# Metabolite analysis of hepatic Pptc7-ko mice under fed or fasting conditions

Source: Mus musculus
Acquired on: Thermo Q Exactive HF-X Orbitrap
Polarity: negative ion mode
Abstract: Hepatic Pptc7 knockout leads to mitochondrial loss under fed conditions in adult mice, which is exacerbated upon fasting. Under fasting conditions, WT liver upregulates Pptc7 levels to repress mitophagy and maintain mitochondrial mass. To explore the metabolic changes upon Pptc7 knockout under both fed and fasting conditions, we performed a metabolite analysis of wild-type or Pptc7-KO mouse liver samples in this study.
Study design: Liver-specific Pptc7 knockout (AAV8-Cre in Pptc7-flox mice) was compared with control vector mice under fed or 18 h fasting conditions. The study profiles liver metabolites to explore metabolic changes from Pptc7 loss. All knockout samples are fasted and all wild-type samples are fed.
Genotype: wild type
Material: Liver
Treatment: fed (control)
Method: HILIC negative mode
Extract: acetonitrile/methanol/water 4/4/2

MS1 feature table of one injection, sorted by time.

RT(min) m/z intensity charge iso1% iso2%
7.95 129.018 3.1e6 - - -
7.95 170.996 3.0e6 - - -
7.95 626.347 3.0e6 1 35 9
7.95 299.006 2.3e6 1 10 -
7.95 552.310 7.7e5 - - -
7.95 283.029 7.0e5 - - -
7.95 88.980 6.5e5 - - -
7.96 223.798 4.1e6 - - -
7.96 602.347 4.1e6 1 28 11
7.96 235.954 3.4e6 - - -
7.96 221.800 3.0e6 - - -
7.96 225.796 2.3e6 - - -
7.96 232.925 1.7e6 - - -
7.96 286.912 1.7e6 - - -
7.96 313.931 1.5e6 - - -
7.96 528.310 1.0e6 1 38 -
7.96 288.909 6.5e5 - - -
7.96 144.866 3.3e6 - - -
7.96 217.878 2.4e6 - - -
7.96 187.860 1.8e6 - - -
7.96 146.863 1.7e6 - - -
7.96 218.876 1.5e6 - - -
7.96 194.853 1.4e6 - - -
7.96 170.833 1.1e6 - - -
7.96 225.926 9.0e5 - - -
7.96 172.830 7.3e5 - - -
7.96 98.948 6.4e5 - - -
7.97 259.816 5.7e6 - - -
7.97 167.834 5.3e6 1 15 -
7.97 189.861 4.8e6 - - -
7.97 243.899 4.6e6 - - -
7.97 191.858 3.6e6 - - -
7.97 245.895 1.9e6 - - -
7.97 135.970 1.8e6 - - -
7.97 118.969 1.6e6 - - -
7.97 193.854 1.5e6 - - -
7.97 127.001 1.0e6 - - -
7.98 79.956 3.0e6 - - -
7.98 201.802 2.9e6 - - -
7.98 166.835 2.0e6 - - -
7.98 83.013 1.5e6 - - -
7.98 193.815 1.3e6 - - -
7.98 174.839 1.1e6 - - -
7.98 172.842 8.7e5 - - -
7.98 174.012 6.7e5 - - -
7.98 175.024 6.6e5 - - -
7.98 206.974 6.4e5 - - -
7.99 129.019 5.5e6 - - -
7.99 164.839 4.0e6 - - -
7.99 119.946 4.0e6 - - -
7.99 135.894 2.9e6 - - -
7.99 258.056 2.7e6 - - -
7.99 186.924 2.0e6 - - -
7.99 159.905 1.9e6 - - -
7.99 261.055 1.8e6 - - -
7.99 417.119 1.6e6 1 26 -
7.99 132.899 1.3e6 - - -
7.99 190.072 1.0e6 - - -
7.99 224.067 9.8e5 - - -
7.99 89.079 8.5e5 - - -
7.99 130.991 7.7e5 - - -
7.99 115.003 7.5e5 - - -
8.00 215.032 3.9e6 1 7 35
8.00 619.290 1.6e6 1 31 12
8.00 506.326 1.1e6 1 28 -
8.00 256.059 8.8e5 - - -
8.00 445.078 7.3e5 - - -
8.01 578.347 4.1e6 1 34 -
8.01 158.846 2.1e6 - - -
8.02 554.303 5.5e6 1 26 27
8.02 504.310 4.1e6 1 23 -
8.02 464.302 1.2e6 1 32 -
8.02 96.921 2.1e6 - - -
8.02 130.888 1.8e6 - - -
8.03 139.896 1.0e6 - - -
8.03 110.898 1.0e6 - - -
8.03 132.885 7.1e5 - - -
8.04 168.914 2.1e6 - - -
8.04 144.869 2.1e6 - - -
8.04 144.066 1.1e6 - - -
8.05 602.303 1.9e6 1 32 32
8.05 128.891 1.7e6 - - -
8.05 125.000 1.5e6 - - -
8.05 552.310 9.8e5 1 29 -
8.05 187.097 8.3e5 - - -
8.05 116.034 7.0e5 - - -
8.06 142.050 5.0e6 1 7 -
8.06 94.990 3.8e6 - - -
8.06 117.018 2.9e6 - - -
8.06 146.866 2.3e6 - - -
8.06 145.061 1.8e6 - - -
8.06 108.901 1.6e6 - - -
8.06 96.987 1.4e6 - - -
8.06 139.896 1.2e6 - - -
8.06 114.920 1.1e6 - - -
8.06 131.034 1.1e6 - - -
8.06 148.863 6.6e5 - - -
8.07 286.912 4.1e6 - - -
8.07 112.922 3.8e6 - - -
8.07 232.925 3.7e6 - - -
8.07 209.934 2.9e6 - - -
8.07 578.303 2.7e6 1 30 31
8.07 160.907 1.7e6 - - -
8.07 514.285 1.5e6 1 32 -
8.07 288.909 1.5e6 - - -
8.07 528.310 1.4e6 1 31 -
8.07 170.911 1.3e6 - - -
8.07 211.930 1.2e6 1 13 -
8.07 145.050 1.1e6 - - -
8.07 599.321 7.7e5 - - -
8.07 212.928 7.7e5 - - -
8.07 194.905 7.1e5 - - -
8.08 558.334 5.5e6 1 25 34
8.08 192.958 3.5e6 - - -
8.08 602.347 1.2e6 1 34 -
8.08 176.980 9.1e5 - - -
8.09 508.341 5.0e6 1 25 4
8.09 138.859 3.9e6 - - -
8.09 118.969 2.5e6 - - -
8.09 261.055 2.4e6 - - -
8.09 166.835 1.8e6 - - -
8.09 556.320 1.7e6 - - -
8.09 121.943 1.4e6 - - -
8.09 194.955 1.3e6 - - -
8.09 137.891 1.3e6 - - -
8.09 168.832 9.0e5 - - -
8.09 226.775 7.9e5 - - -
8.09 233.030 7.3e5 - - -
8.09 226.012 5.7e6 - - -
8.09 84.950 4.7e6 - - -
8.09 153.868 4.6e6 - - -
8.09 135.894 3.9e6 - - -
8.09 258.056 3.2e6 - - -
8.09 145.013 2.9e6 - - -
8.09 201.802 2.8e6 - - -
8.09 254.080 2.7e6 - - -
8.09 191.019 2.4e6 - - -
8.09 83.013 2.1e6 - - -
8.09 135.970 2.0e6 - - -
8.09 124.987 1.9e6 - - -
8.09 228.009 1.9e6 - - -
8.09 189.861 1.8e6 - - -
8.09 174.839 1.5e6 - - -
8.09 85.029 1.4e6 - - -
8.09 335.135 1.4e6 - - -
8.09 193.815 1.3e6 - - -
8.09 191.858 1.3e6 - - -
8.09 146.081 1.1e6 - - -
8.09 256.059 1.1e6 - - -
8.09 101.023 1.1e6 - - -
8.09 224.068 9.9e5 - - -
8.09 88.039 9.3e5 - - -
8.09 137.986 9.2e5 - - -
8.09 190.035 8.9e5 - - -
8.09 256.077 8.9e5 - - -
8.09 114.920 8.5e5 - - -
8.09 154.868 7.4e5 - - -
8.09 294.032 7.4e5 - - -
8.09 147.029 6.8e5 - - -
8.09 193.854 6.5e5 - - -
8.10 171.831 4.9e6 - - -
8.10 580.363 3.9e6 1 30 -
8.10 192.856 3.8e6 - - -
8.10 155.865 3.3e6 - - -
8.10 172.842 1.9e6 - - -
8.10 506.326 1.6e6 1 35 -
8.10 173.828 1.4e6 - - -
8.10 146.863 8.4e5 - - -
8.10 96.969 7.8e5 - - -
8.10 170.833 7.5e5 - - -
8.10 194.853 6.5e5 - - -
8.11 190.859 5.8e6 - - -
8.11 235.954 3.5e6 - - -
8.11 116.934 2.8e6 - - -
8.11 116.928 1.2e6 - - -
8.11 144.866 1.2e6 - - -
8.11 163.908 8.3e5 - - -
8.11 217.878 6.9e5 - - -
8.12 504.310 5.4e6 1 27 -
8.12 223.798 5.3e6 1 15 57
8.12 221.800 3.8e6 - - -
8.12 286.912 2.2e6 - - -
8.12 171.027 1.9e6 - - -
8.12 187.861 1.1e6 - - -
8.12 178.815 6.9e5 - - -
8.12 294.940 6.8e5 - - -
8.12 227.793 6.8e5 - - -
8.12 568.363 6.7e5 - - -
8.13 530.302 4.7e6 1 30 29
8.13 130.087 2.3e6 - - -
8.13 557.322 1.6e6 - - -
8.13 140.908 1.5e6 - - -
8.13 281.099 1.4e6 - - -
8.13 599.321 1.1e6 1 31 -
8.13 292.944 9.4e5 - - -
8.13 141.123 9.2e5 - - -
8.13 537.332 7.3e5 1 34 -
8.13 584.358 6.7e5 - - -
8.13 247.014 6.6e5 - - -
8.14 127.897 3.2e6 - - -
